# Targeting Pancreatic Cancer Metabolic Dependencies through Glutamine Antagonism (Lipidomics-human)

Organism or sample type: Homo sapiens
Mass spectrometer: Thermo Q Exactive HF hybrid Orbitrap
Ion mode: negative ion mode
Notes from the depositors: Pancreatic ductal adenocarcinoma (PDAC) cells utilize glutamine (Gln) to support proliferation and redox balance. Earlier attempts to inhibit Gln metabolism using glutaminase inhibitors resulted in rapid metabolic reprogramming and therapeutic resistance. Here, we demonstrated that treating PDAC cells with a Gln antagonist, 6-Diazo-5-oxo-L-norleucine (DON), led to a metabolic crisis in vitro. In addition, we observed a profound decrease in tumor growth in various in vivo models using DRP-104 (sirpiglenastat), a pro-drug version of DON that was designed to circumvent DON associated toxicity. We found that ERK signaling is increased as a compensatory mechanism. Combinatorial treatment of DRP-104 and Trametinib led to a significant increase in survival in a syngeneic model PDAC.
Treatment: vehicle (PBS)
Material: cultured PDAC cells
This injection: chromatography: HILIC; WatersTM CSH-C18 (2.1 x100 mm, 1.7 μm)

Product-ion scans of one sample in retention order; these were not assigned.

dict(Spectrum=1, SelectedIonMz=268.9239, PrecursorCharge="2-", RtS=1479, mz=[268.9233, 228.9312, 210.1320, 206.9498, 188.9384, 121.5573, 121.5408, 121.5289, 121.5106, 121.4852, 121.4625, 77.7922, 77.7865, 77.7822, 77.7766, 77.7675, 77.7616, 77.7550, 77.7430, 77.7305, 59.9841, 56.9946], intensity=[6, 100, 25, 10, 65, 5, 13, 23, 16, 24, 12, 6, 9, 8, 20, 10, 5, 19, 12, 6, 9, 27])

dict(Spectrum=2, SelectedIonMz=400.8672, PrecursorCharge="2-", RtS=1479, mz=[400.8679, 294.9024, 210.1190, 188.9392, 121.5585, 121.5498, 121.5351, 121.5243, 121.5091, 121.4912, 121.4808, 121.4718, 121.4626, 77.7872, 77.7798, 77.7743, 77.7668, 77.7571, 77.7519, 77.7421, 59.9841, 56.9946], intensity=[100, 53, 44, 27, 12, 11, 27, 18, 41, 29, 11, 10, 17, 16, 14, 23, 14, 15, 20, 20, 12, 22])

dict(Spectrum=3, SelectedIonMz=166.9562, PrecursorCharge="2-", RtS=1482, mz=[149.8097, 121.5569, 121.5478, 121.5394, 121.5304, 121.5136, 121.5024, 121.4894, 121.4789, 121.4653, 121.4574, 113.8286, 77.7866, 77.7780, 77.7725, 77.7688, 77.7635, 77.7560, 77.7513, 77.7398, 77.7352, 77.7284], intensity=[17, 15, 44, 18, 100, 47, 43, 36, 66, 16, 36, 15, 63, 47, 40, 25, 26, 15, 76, 50, 16, 31])

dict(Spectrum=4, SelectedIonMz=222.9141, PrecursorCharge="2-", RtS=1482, mz=[238.3396, 222.9143, 213.0083, 156.9421, 124.8250, 121.5560, 121.5477, 121.5376, 121.5267, 121.5181, 121.5072, 121.4816, 90.9702, 77.7879, 77.7785, 77.7728, 77.7685, 77.7626, 77.7550, 77.7495, 77.7421, 77.7295], intensity=[4, 68, 10, 100, 6, 6, 8, 9, 25, 7, 21, 21, 29, 15, 16, 6, 7, 6, 18, 7, 13, 6])

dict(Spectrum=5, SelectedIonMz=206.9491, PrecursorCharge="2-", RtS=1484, mz=[213.4857, 188.9389, 153.2986, 131.3259, 121.5495, 121.5319, 121.5208, 121.5030, 121.4809, 121.4571, 103.1304, 97.5878, 81.3462, 77.7864, 77.7771, 77.7717, 77.7623, 77.7506, 77.7387, 77.7271, 76.9441, 57.7482], intensity=[49, 32, 17, 16, 42, 43, 60, 79, 100, 37, 15, 16, 16, 54, 28, 72, 22, 88, 53, 28, 13, 12])

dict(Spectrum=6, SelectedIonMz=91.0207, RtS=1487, mz=[91.0208, 77.7778, 77.7533, 75.9610, 74.9896, 59.9659], intensity=[10, 5, 8, 5, 100, 8])

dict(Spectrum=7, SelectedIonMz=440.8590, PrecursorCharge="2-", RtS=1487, mz=[440.8624, 400.8678, 294.9031, 210.4879, 210.4628, 188.9382, 121.5570, 121.5375, 121.5270, 121.5166, 121.5056, 121.4898, 121.4640, 77.7919, 77.7871, 77.7820, 77.7761, 77.7656, 77.7575, 77.7520, 77.7442, 56.9945], intensity=[26, 100, 14, 14, 7, 39, 6, 14, 9, 11, 11, 19, 10, 8, 7, 7, 18, 6, 11, 8, 10, 27])

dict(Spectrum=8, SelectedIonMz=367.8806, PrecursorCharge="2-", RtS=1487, mz=[486.0274, 485.8682, 400.8676, 347.8846, 294.9037, 210.4770, 188.9385, 121.5518, 121.5424, 121.5281, 121.5187, 121.5024, 121.4838, 121.4648, 77.7862, 77.7816, 77.7786, 77.7737, 77.7690, 77.7593, 77.7512, 77.7414], intensity=[50, 25, 39, 26, 31, 63, 86, 42, 22, 100, 37, 52, 90, 35, 49, 29, 21, 62, 30, 26, 64, 38])

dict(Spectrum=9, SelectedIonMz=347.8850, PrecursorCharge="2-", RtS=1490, mz=[485.9957, 400.8669, 347.8863, 294.9033, 210.7079, 188.9383, 121.5511, 121.5327, 121.5227, 121.5137, 121.5027, 121.4899, 121.4794, 77.7895, 77.7800, 77.7749, 77.7651, 77.7575, 77.7530, 77.7407, 59.9841, 56.9947], intensity=[14, 51, 15, 62, 36, 100, 22, 35, 14, 21, 27, 27, 18, 14, 15, 40, 14, 14, 37, 25, 16, 19])

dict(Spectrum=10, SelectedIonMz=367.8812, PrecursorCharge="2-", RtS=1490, mz=[486.0427, 400.8661, 347.8855, 334.8948, 294.9030, 209.3446, 209.3205, 188.9386, 121.5484, 121.5326, 121.5223, 121.5073, 121.4859, 121.4757, 121.4651, 77.7872, 77.7744, 77.7693, 77.7501, 77.7396, 77.7292, 56.9945], intensity=[31, 43, 25, 26, 34, 76, 28, 100, 34, 25, 52, 51, 67, 21, 28, 26, 65, 25, 44, 33, 21, 27])

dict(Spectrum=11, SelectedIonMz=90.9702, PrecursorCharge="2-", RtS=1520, mz=[93.0001, 90.9701, 77.7723, 77.7624, 77.7495, 75.9610, 74.9895, 59.9660], intensity=[73, 50, 6, 4, 5, 8, 100, 17])

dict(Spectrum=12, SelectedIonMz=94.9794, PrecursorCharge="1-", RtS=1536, mz=[94.9795, 76.9688, 58.9707], intensity=[36, 100, 4])

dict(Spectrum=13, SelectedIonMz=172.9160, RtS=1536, mz=[154.9588, 154.9459, 121.5472, 121.5326, 121.5216, 121.5063, 121.4858, 121.4754, 90.9701, 77.7736, 77.7497, 77.7393], intensity=[11, 18, 6, 4, 8, 7, 8, 4, 100, 9, 8, 6])

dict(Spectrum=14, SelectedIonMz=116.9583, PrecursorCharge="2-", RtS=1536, mz=[121.5467, 121.5403, 121.5312, 121.5209, 121.5139, 121.5054, 121.4851, 121.4642, 99.9245, 98.9232, 88.5628, 77.7875, 77.7824, 77.7796, 77.7746, 77.7664, 77.7614, 77.7557, 77.7507, 77.7405, 77.7300, 60.9919], intensity=[33, 21, 60, 24, 48, 77, 78, 27, 87, 20, 19, 40, 21, 59, 100, 42, 37, 31, 93, 54, 20, 83])

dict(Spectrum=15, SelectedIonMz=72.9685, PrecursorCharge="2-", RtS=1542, mz=[89.2182, 85.1109, 82.5067, 77.7848, 77.7778, 77.7724, 77.7608, 77.7503, 77.7410, 77.7362, 77.7259, 77.7157, 70.0751, 62.1407], intensity=[18, 17, 19, 78, 27, 91, 20, 100, 64, 19, 35, 20, 20, 16])

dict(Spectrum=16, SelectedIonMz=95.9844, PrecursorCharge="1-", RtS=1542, mz=[77.9684, 77.7883, 77.7836, 77.7731, 77.7631, 77.7554, 77.7497, 77.7422, 77.7375, 77.7295, 70.6319, 58.1233, 52.2709], intensity=[100, 22, 29, 57, 16, 21, 37, 24, 24, 20, 13, 8, 11])

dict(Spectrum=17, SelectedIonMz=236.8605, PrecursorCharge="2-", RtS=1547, mz=[236.8606, 212.6451, 212.6238, 121.5521, 121.5426, 121.5358, 121.5272, 121.5103, 121.5006, 121.4810, 121.4596, 121.4382, 86.9715, 77.7877, 77.7826, 77.7747, 77.7509, 77.7400, 77.7290, 72.9686, 60.9918, 59.9840], intensity=[100, 5, 10, 8, 6, 5, 22, 7, 15, 24, 12, 6, 5, 8, 7, 17, 20, 12, 7, 47, 8, 31])

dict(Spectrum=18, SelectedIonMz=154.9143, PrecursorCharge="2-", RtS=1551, mz=[138.7276, 121.5487, 121.5396, 121.5250, 121.5159, 121.4995, 121.4809, 121.4606, 121.4520, 121.4403, 121.4319, 93.4806, 77.7846, 77.7798, 77.7721, 77.7676, 77.7558, 77.7490, 77.7391, 77.7285, 72.9682, 59.9839], intensity=[16, 33, 35, 100, 41, 54, 93, 39, 18, 18, 17, 23, 57, 39, 67, 31, 20, 59, 46, 26, 39, 47])

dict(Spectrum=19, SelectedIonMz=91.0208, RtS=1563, mz=[91.0209, 77.7751, 77.7530, 77.7381, 75.9607, 74.9895, 59.9660], intensity=[12, 7, 5, 4, 6, 100, 11])

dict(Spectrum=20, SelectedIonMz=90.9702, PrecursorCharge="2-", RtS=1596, mz=[93.0001, 90.9702, 77.7728, 77.7528, 75.9611, 74.9895, 59.9660], intensity=[65, 50, 6, 6, 6, 100, 16])

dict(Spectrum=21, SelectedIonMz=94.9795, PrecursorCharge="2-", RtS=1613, mz=[94.9795, 76.9688, 58.9707], intensity=[39, 100, 5])

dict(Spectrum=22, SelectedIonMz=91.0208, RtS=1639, mz=[91.0208, 77.7743, 77.7517, 77.7416, 75.9608, 74.9895, 59.9660], intensity=[11, 9, 8, 4, 5, 100, 12])

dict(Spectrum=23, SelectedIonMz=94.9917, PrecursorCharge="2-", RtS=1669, mz=[94.9917, 76.9688, 58.9707], intensity=[57, 100, 6])

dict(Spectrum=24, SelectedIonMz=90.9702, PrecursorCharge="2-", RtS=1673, mz=[93.0001, 90.9701, 77.7757, 75.9609, 74.9895, 59.9660], intensity=[72, 60, 5, 7, 100, 17])

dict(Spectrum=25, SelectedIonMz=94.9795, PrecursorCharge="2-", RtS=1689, mz=[94.9795, 76.9688, 58.9706], intensity=[38, 100, 6])

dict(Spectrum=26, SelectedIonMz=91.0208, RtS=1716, mz=[91.0207, 77.7863, 77.7763, 77.7532, 77.7403, 75.9611, 74.9896, 59.9660], intensity=[10, 5, 7, 7, 5, 5, 100, 10])

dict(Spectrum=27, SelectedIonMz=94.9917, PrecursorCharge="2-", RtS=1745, mz=[94.9917, 76.9688, 58.9706], intensity=[58, 100, 7])

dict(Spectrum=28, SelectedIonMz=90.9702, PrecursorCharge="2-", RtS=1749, mz=[93.0001, 90.9701, 77.7759, 77.7499, 75.9609, 74.9896, 59.9660], intensity=[68, 61, 7, 5, 6, 100, 17])

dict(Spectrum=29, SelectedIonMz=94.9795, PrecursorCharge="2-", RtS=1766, mz=[94.9796, 76.9688, 58.9706], intensity=[34, 100, 6])

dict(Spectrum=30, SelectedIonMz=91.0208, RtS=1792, mz=[91.0210, 77.7825, 77.7761, 77.7526, 75.9609, 74.9895, 59.9660], intensity=[11, 4, 6, 5, 6, 100, 10])
